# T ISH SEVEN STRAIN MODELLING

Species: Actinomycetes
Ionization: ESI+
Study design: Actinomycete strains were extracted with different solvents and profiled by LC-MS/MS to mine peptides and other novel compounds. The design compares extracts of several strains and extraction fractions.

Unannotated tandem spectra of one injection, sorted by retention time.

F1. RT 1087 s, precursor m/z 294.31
73.58; 12
83.00; 5
87.40; 5
196.56; 12
196.64; 30
196.72; 11
202.02; 58
221.33; 100
294.32; 44

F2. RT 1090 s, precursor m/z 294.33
83.00; 6
87.40; 7
196.55; 4
196.56; 9
196.59; 7
196.64; 32
196.69; 5
196.72; 10
201.94; 13
202.03; 56
202.11; 14
221.30; 5
221.32; 100
294.28; 6
294.32; 43

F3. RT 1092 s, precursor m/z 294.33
73.58; 18
83.00; 7
87.40; 7
196.56; 8
196.60; 8
196.64; 31
196.66; 7
196.69; 5
196.72; 10
201.94; 16
202.02; 57
202.05; 4
202.11; 15
221.32; 100
294.33; 50

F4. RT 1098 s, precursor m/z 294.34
73.58; 13
83.00; 5
87.40; 7
196.56; 12
196.59; 9
196.64; 31
196.67; 4
196.69; 7
196.73; 11
201.94; 15
202.03; 56
202.11; 14
221.30; 100
294.33; 46
294.36; 5

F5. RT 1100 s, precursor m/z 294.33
73.59; 12
83.00; 6
87.40; 6
196.57; 10
196.65; 32
196.73; 11
201.95; 16
202.03; 55
202.11; 16
221.31; 100
294.35; 36

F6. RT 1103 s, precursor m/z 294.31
73.58; 14
82.99; 4
87.37; 5
87.40; 6
196.56; 12
196.60; 9
196.63; 4
196.65; 31
196.69; 7
196.73; 12
201.94; 16
202.03; 58
202.11; 15
221.32; 100
294.33; 48
294.36; 5

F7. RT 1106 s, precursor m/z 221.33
73.58; 6
73.59; 14
73.59; 4
83.00; 6
87.40; 8
89.89; 3
108.52; 3
196.57; 8
196.60; 9
196.65; 34
196.69; 4
196.73; 9
201.95; 17
202.03; 56
202.06; 3
202.11; 17
221.33; 100
221.55; 3

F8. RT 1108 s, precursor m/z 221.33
63.06; 2
73.58; 16
76.09; 2
83.00; 5
87.40; 7
182.77; 3
183.49; 3
196.56; 11
196.64; 32
196.72; 10
202.02; 56
219.75; 2
221.33; 100

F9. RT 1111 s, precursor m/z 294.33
73.58; 17
83.00; 7
87.40; 7
196.57; 9
196.65; 34
196.73; 9
201.94; 16
202.02; 56
221.34; 100
294.33; 50

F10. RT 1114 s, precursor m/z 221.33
73.58; 14
83.00; 7
83.94; 2
87.37; 4
87.40; 7
183.27; 3
196.56; 12
196.64; 32
196.72; 9
202.03; 56
221.34; 100

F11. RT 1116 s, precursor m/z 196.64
55.33; 52
64.29; 9
73.58; 49
80.68; 9
83.00; 17
87.37; 13
87.40; 21
87.42; 12
88.06; 9
94.92; 9
196.55; 12
196.56; 35
196.59; 18
196.62; 14
196.64; 100
196.69; 13
196.72; 35
196.74; 10

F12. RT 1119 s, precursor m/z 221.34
52.08; 2
73.59; 15
83.00; 7
87.40; 6
114.12; 3
171.89; 2
186.24; 2
196.57; 11
196.65; 31
196.73; 8
202.02; 57
208.51; 3
221.34; 100

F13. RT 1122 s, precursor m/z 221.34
61.61; 3
73.58; 13
75.03; 3
79.93; 3
83.00; 7
86.01; 3
87.40; 5
87.42; 4
115.95; 2
150.09; 2
177.16; 3
196.56; 10
196.64; 32
202.03; 56
202.11; 16
221.34; 100

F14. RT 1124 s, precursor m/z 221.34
73.58; 13
83.00; 6
84.94; 2
87.40; 8
153.46; 4
183.04; 3
196.30; 3
196.56; 11
196.64; 32
196.69; 6
196.72; 9
201.94; 17
202.02; 57
202.11; 14
221.34; 100

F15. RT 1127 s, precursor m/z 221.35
69.84; 3
73.58; 12
80.05; 2
83.00; 6
87.40; 6
89.91; 3
128.17; 2
167.95; 2
183.47; 3
191.92; 3
196.22; 3
196.56; 9
196.64; 33
196.72; 11
201.94; 16
202.02; 56
202.11; 15
221.35; 100

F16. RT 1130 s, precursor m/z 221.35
56.00; 3
73.58; 11
83.00; 6
87.40; 6
87.42; 4
94.91; 3
137.98; 2
143.11; 2
183.48; 4
196.56; 9
196.64; 33
196.72; 9
198.70; 3
202.02; 56
221.35; 100

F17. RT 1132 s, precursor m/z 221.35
73.58; 6
73.58; 15
83.00; 6
87.37; 3
87.38; 3
87.40; 8
87.42; 4
196.56; 11
196.59; 8
196.64; 33
196.67; 3
196.69; 5
196.72; 10
196.80; 3
201.94; 16
202.02; 56
202.10; 16
221.36; 100

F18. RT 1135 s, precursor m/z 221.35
53.05; 2
73.58; 13
83.00; 5
87.40; 7
119.96; 2
175.32; 3
196.56; 10
196.64; 32
196.72; 9
202.02; 55
221.34; 100

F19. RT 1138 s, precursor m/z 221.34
51.22; 3
73.58; 12
81.88; 3
83.00; 4
87.40; 6
89.07; 2
112.09; 2
114.04; 2
137.55; 3
183.48; 4
196.56; 10
196.64; 32
196.72; 9
202.03; 57
221.34; 100

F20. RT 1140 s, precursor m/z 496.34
196.56; 9
196.59; 6
196.64; 33
196.67; 4
196.69; 6
196.72; 9
201.94; 17
202.03; 58
202.11; 16
221.34; 100
294.26; 6
294.31; 49
294.35; 6
294.37; 5
332.00; 19
355.32; 14

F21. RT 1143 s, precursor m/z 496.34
196.56; 11
196.59; 9
196.61; 5
196.64; 33
196.69; 6
196.72; 10
196.79; 4
201.94; 18
202.03; 57
202.11; 15
221.34; 100
294.33; 46
294.36; 12
332.00; 17
355.32; 14

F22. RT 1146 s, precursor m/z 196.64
55.33; 43
73.57; 9
73.58; 31
73.59; 26
77.87; 9
83.00; 14
87.37; 12
87.40; 21
131.67; 8
140.50; 10
183.49; 8
196.55; 9
196.56; 26
196.59; 21
196.64; 100
196.69; 12
196.72; 22
196.74; 11

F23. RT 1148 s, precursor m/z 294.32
73.58; 16
83.00; 5
87.40; 6
196.56; 12
196.64; 31
196.72; 10
202.03; 56
221.34; 100
294.33; 47

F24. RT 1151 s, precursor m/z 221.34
73.58; 10
73.59; 10
73.59; 6
73.60; 4
83.00; 6
87.37; 4
87.40; 7
196.56; 10
196.59; 8
196.64; 34
196.67; 3
196.69; 4
196.72; 10
196.77; 4
201.94; 14
202.02; 55
202.11; 16
221.34; 100

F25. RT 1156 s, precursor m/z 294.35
73.59; 15
82.99; 7
87.37; 4
87.40; 8
196.56; 8
196.59; 6
196.64; 33
196.72; 11
201.94; 16
202.03; 56
202.11; 15
221.33; 100
294.33; 4
294.36; 49

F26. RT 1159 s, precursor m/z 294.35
73.59; 14
83.00; 5
87.40; 6
196.56; 9
196.64; 31
196.72; 11
202.03; 55
221.32; 100
294.35; 44

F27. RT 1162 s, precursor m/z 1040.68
294.35; 100
294.39; 20
312.03; 8
329.48; 6
332.00; 41
337.15; 6
359.43; 9
538.68; 6
559.46; 6
560.23; 7
561.00; 8
561.39; 8
561.77; 9
562.16; 8
685.45; 8
786.54; 16
857.91; 14
878.21; 6

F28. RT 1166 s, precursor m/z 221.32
73.59; 9
81.07; 2
82.99; 5
87.40; 7
120.22; 3
147.68; 3
183.40; 3
196.56; 9
196.64; 34
202.03; 56
208.01; 3
221.31; 100
221.35; 3

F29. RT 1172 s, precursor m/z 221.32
73.57; 8
73.58; 8
73.58; 9
73.58; 5
82.99; 6
87.40; 7
193.69; 3
196.52; 3
196.57; 10
196.60; 7
196.65; 33
196.70; 3
196.73; 10
201.94; 15
202.00; 4
202.03; 57
202.11; 15
221.32; 100

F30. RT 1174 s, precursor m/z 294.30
73.58; 11
83.00; 5
87.40; 7
196.55; 4
196.57; 8
196.60; 9
196.65; 31
196.69; 6
196.73; 10
201.94; 15
202.03; 57
202.11; 15
221.32; 100
294.34; 38

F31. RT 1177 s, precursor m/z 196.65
55.33; 49
73.57; 30
81.89; 7
82.99; 17
87.40; 21
149.63; 8
196.56; 26
196.64; 100
196.72; 31

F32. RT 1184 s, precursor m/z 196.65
55.23; 9
55.34; 51
71.89; 9
73.58; 12
73.58; 50
83.00; 16
87.40; 20
87.42; 9
98.35; 8
156.65; 8
183.40; 12
183.47; 11
196.52; 9
196.57; 33
196.60; 23
196.65; 100
196.69; 21
196.73; 35

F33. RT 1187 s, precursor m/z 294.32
73.58; 15
83.00; 6
87.40; 6
196.56; 9
196.64; 33
196.72; 9
202.02; 56
221.34; 100
294.32; 47

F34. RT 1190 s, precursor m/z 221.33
73.57; 4
73.58; 16
83.00; 6
87.37; 5
87.40; 8
92.69; 3
138.00; 3
183.47; 3
196.56; 8
196.59; 8
196.64; 34
196.69; 6
196.72; 9
201.94; 16
202.02; 56
202.06; 3
202.11; 16
221.33; 100

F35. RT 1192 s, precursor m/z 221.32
73.58; 14
74.29; 3
83.00; 7
87.37; 5
87.40; 7
87.42; 3
89.91; 4
196.57; 11
196.60; 6
196.63; 5
196.65; 32
196.69; 7
196.73; 10
201.94; 17
202.02; 55
202.11; 15
221.30; 3
221.32; 100

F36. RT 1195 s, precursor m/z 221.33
71.94; 3
73.57; 13
83.00; 6
87.38; 3
87.40; 8
184.94; 3
196.57; 9
196.60; 7
196.65; 32
196.68; 4
196.70; 6
196.73; 9
196.75; 4
201.94; 15
202.03; 58
202.11; 15
221.30; 5
221.33; 100

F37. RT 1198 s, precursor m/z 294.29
73.58; 17
83.00; 5
87.40; 7
196.57; 12
196.65; 33
196.73; 11
202.03; 57
221.34; 100
294.32; 49

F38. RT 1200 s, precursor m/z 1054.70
294.34; 100
294.40; 7
312.03; 8
332.01; 38
363.84; 11
437.61; 6
538.82; 6
561.00; 7
561.39; 9
561.77; 14
614.44; 8
633.52; 5
786.58; 15
857.91; 10
878.80; 7
891.70; 6
904.62; 5
1006.93; 6

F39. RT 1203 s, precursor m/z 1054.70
294.34; 100
331.98; 38
334.49; 5
359.44; 9
359.63; 8
473.05; 6
559.84; 8
560.99; 8
561.37; 8
561.76; 9
592.66; 6
614.43; 9
786.56; 16
809.38; 8
857.97; 10
858.07; 10
998.24; 7
999.16; 7

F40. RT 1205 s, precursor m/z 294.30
73.58; 17
83.00; 6
87.40; 6
87.42; 5
196.56; 11
196.59; 7
196.64; 33
196.69; 4
196.72; 10
201.94; 16
202.02; 58
202.11; 17
221.33; 100
294.31; 48
294.34; 8

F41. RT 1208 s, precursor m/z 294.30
73.58; 13
83.00; 5
87.40; 8
196.57; 10
196.65; 32
196.73; 11
202.03; 55
221.33; 100
294.31; 45

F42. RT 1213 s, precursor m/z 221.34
73.58; 10
83.00; 5
87.40; 5
138.00; 3
183.48; 4
196.57; 11
196.65; 32
196.72; 10
202.03; 56
221.34; 100

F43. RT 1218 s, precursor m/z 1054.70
294.28; 11
294.33; 100
294.37; 10
294.42; 6
312.03; 6
332.00; 36
359.44; 6
359.64; 6
363.84; 9
559.86; 7
561.01; 7
561.39; 6
561.78; 10
786.58; 16
857.72; 10
878.90; 7
966.80; 6
998.25; 9

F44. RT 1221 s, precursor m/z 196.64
55.34; 49
73.58; 12
73.58; 49
83.00; 21
87.40; 22
87.42; 12
95.59; 9
97.63; 8
101.57; 8
130.62; 8
183.48; 9
191.13; 7
196.56; 32
196.59; 27
196.64; 100
196.67; 8
196.69; 15
196.72; 29

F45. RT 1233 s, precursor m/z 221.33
73.58; 16
83.00; 4
87.40; 7
110.79; 3
130.88; 3
154.11; 2
183.48; 4
196.57; 10
196.65; 31
196.73; 9
202.03; 55
221.34; 100

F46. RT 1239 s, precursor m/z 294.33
73.58; 17
83.00; 6
87.40; 7
196.57; 9
196.60; 7
196.65; 34
196.70; 7
196.73; 11
201.94; 15
202.03; 57
202.11; 15
221.33; 100
294.28; 5
294.31; 49

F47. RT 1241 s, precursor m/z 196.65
55.33; 55
73.58; 53
83.00; 22
87.40; 24
89.89; 10
104.34; 10
129.24; 11
153.55; 13
183.12; 10
183.41; 11
196.56; 10
196.57; 29
196.60; 27
196.62; 12
196.65; 100
196.70; 16
196.73; 32
196.74; 13

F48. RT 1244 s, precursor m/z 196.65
55.33; 52
73.58; 50
82.99; 19
87.38; 9
87.40; 19
87.42; 11
89.89; 8
142.57; 8
147.27; 8
151.50; 9
182.77; 9
183.48; 11
196.57; 28
196.60; 25
196.65; 100
196.68; 12
196.70; 22
196.73; 30

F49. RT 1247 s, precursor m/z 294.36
73.59; 15
83.00; 5
87.38; 5
87.40; 6
196.57; 11
196.60; 11
196.65; 32
196.70; 5
196.73; 11
201.95; 17
202.03; 56
202.11; 17
221.33; 100
294.34; 47

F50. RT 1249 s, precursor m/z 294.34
73.59; 16
83.00; 5
87.40; 8
196.52; 4
196.57; 11
196.60; 9
196.65; 32
196.70; 7
196.73; 9
201.94; 14
202.02; 59
202.11; 14
221.34; 100
294.31; 8
294.34; 48

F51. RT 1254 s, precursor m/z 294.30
73.58; 14
82.99; 7
87.40; 6
196.57; 10
196.65; 32
196.73; 10
202.03; 55
221.33; 100
294.34; 45

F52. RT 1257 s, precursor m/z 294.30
73.57; 5
73.58; 14
83.00; 5
87.40; 6
196.57; 11
196.60; 9
196.65; 34
196.70; 6
196.73; 9
201.94; 15
202.03; 56
202.11; 16
221.33; 100
294.26; 9
294.31; 48
294.35; 10

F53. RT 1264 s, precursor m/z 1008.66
294.27; 24
294.30; 67
312.03; 8
331.99; 29
441.27; 10
561.09; 7
561.86; 9
568.40; 7
649.45; 9
667.43; 15
685.45; 100
780.54; 11
786.60; 12
809.42; 6
849.59; 7
857.93; 11
877.56; 14
895.57; 12

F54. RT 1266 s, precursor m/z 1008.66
294.33; 100
294.36; 14
294.40; 11
312.03; 8
331.97; 40
359.49; 8
359.69; 10
363.84; 8
561.87; 11
681.49; 7
685.45; 33
686.45; 63
786.59; 15
809.39; 9
857.93; 10
878.56; 10
896.56; 12
979.69; 7

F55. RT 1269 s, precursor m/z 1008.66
294.22; 8
294.29; 100
312.02; 8
331.97; 38
363.84; 7
559.92; 8
561.85; 12
668.45; 7
685.45; 34
686.45; 63
786.60; 18
809.46; 10
857.95; 13
878.55; 10
896.57; 12
973.66; 8
979.69; 7
998.36; 8

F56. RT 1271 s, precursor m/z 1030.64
294.29; 27
294.32; 100
331.98; 41
359.70; 7
391.27; 9
463.25; 8
559.93; 9
560.33; 9
561.08; 10
561.87; 13
594.35; 16
707.43; 25
714.48; 16
750.07; 8
786.46; 34
857.94; 14
917.56; 18
958.65; 11

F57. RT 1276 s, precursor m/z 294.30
73.58; 15
82.99; 5
87.40; 8
196.57; 11
196.65; 34
196.73; 10
202.03; 57
221.33; 100
294.33; 44

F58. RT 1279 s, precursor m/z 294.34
73.57; 4
73.58; 15
82.99; 6
87.40; 6
196.57; 11
196.60; 7
196.65; 32
196.70; 6
196.73; 10
201.95; 17
202.03; 57
202.11; 17
221.34; 100
294.26; 6
294.32; 46
294.37; 5

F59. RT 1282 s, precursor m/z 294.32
73.58; 16
82.99; 6
87.40; 8
196.57; 11
196.60; 9
196.65; 33
196.70; 4
196.73; 12
201.94; 14
202.03; 57
202.11; 16
221.34; 100
294.32; 47

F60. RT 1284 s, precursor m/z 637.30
196.57; 10
196.60; 6
196.65; 33
196.70; 7
196.73; 10
201.95; 17
202.01; 7
202.03; 56
202.12; 16
221.33; 100
294.26; 49
294.30; 5
331.98; 18
525.18; 26
561.92; 6
581.24; 100

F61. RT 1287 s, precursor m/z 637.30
196.57; 9
196.60; 9
196.65; 32
196.70; 4
196.73; 10
201.95; 15
202.03; 55
202.11; 14
221.33; 100
221.35; 5
294.22; 5
294.24; 7
294.28; 42
312.03; 4
331.97; 19
525.18; 16
561.93; 5
581.24; 75

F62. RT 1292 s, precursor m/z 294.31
73.58; 16
82.99; 6
87.38; 4
87.40; 8
196.57; 9
196.60; 8
196.65; 33
196.70; 6
196.73; 9
201.95; 16
202.03; 56
202.11; 17
221.34; 100
294.31; 45

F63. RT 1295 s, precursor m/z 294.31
82.99; 6
87.40; 6
196.57; 10
196.65; 33
196.73; 10
202.03; 57
202.12; 14
221.35; 100
294.33; 46

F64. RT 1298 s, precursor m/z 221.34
73.57; 13
77.02; 3
82.99; 6
87.40; 6
113.87; 2
123.12; 2
130.05; 3
196.57; 10
196.65; 31
196.73; 10
201.95; 15
202.03; 55
202.12; 13
205.93; 2
221.33; 100

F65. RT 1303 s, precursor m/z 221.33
73.58; 16
82.99; 5
87.38; 3
87.40; 7
87.43; 4
179.65; 4
196.58; 9
196.61; 10
196.63; 4
196.66; 33
196.68; 4
196.70; 6
196.74; 10
201.95; 15
201.99; 4
202.03; 57
202.12; 15
221.33; 100

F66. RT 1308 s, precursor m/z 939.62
294.24; 8
294.27; 7
294.31; 100
294.35; 8
294.38; 7
331.97; 35
363.85; 8
559.64; 7
560.41; 9
561.17; 9
561.95; 14
562.34; 6
683.38; 29
684.39; 6
786.60; 12
809.37; 7
857.93; 8
878.47; 8

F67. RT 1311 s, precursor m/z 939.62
294.32; 100
294.35; 11
312.03; 8
331.98; 39
359.75; 8
363.84; 8
502.28; 5
515.14; 6
560.01; 5
561.17; 8
561.56; 7
561.95; 10
639.35; 8
680.49; 6
683.38; 43
684.39; 12
786.62; 16
857.89; 13

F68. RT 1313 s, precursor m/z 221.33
73.58; 10
73.58; 11
83.00; 6
87.40; 7
87.43; 4
161.05; 3
183.52; 3
196.58; 10
196.61; 7
196.65; 33
196.70; 7
196.73; 10
201.95; 15
202.02; 9
202.04; 57
202.12; 14
221.33; 100
221.36; 4

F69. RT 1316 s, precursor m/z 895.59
294.29; 100
294.35; 7
297.12; 6
331.98; 38
359.54; 7
359.74; 9
363.84; 6
559.64; 7
560.40; 7
561.94; 11
562.34; 8
595.33; 12
596.34; 7
639.35; 80
640.36; 17
695.11; 6
786.62; 17
857.97; 12

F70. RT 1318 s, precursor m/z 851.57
221.35; 100
294.25; 6
294.30; 46
294.34; 8
331.98; 18
359.73; 5
551.30; 8
561.91; 4
595.33; 52
596.33; 10
786.62; 5

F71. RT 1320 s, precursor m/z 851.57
221.36; 100
294.28; 48
294.31; 10
312.03; 4
331.99; 18
551.30; 7
560.38; 4
561.15; 5
561.92; 5
595.33; 56
596.33; 13
786.61; 7

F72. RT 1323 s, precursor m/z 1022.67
294.31; 28
331.99; 12
441.27; 8
469.32; 5
554.35; 8
564.40; 5
582.41; 9
667.43; 15
681.48; 8
685.45; 100
778.50; 6
786.60; 5
794.57; 6
863.58; 7
873.57; 4
891.58; 13
909.59; 14
986.66; 5

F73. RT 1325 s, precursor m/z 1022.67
294.31; 28
294.35; 5
331.98; 11
441.27; 9
554.35; 8
561.90; 4
564.40; 4
582.41; 9
667.44; 17
681.48; 7
685.45; 100
778.49; 4
794.56; 8
863.58; 8
873.57; 4
891.58; 15
909.59; 17
986.66; 6

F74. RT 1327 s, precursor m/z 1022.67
294.27; 8
294.32; 83
331.98; 32
441.27; 9
442.28; 7
561.88; 8
583.41; 9
668.44; 14
682.48; 10
685.45; 70
686.45; 100
786.61; 12
795.57; 6
858.03; 9
892.58; 24
909.59; 7
910.59; 21
987.64; 9
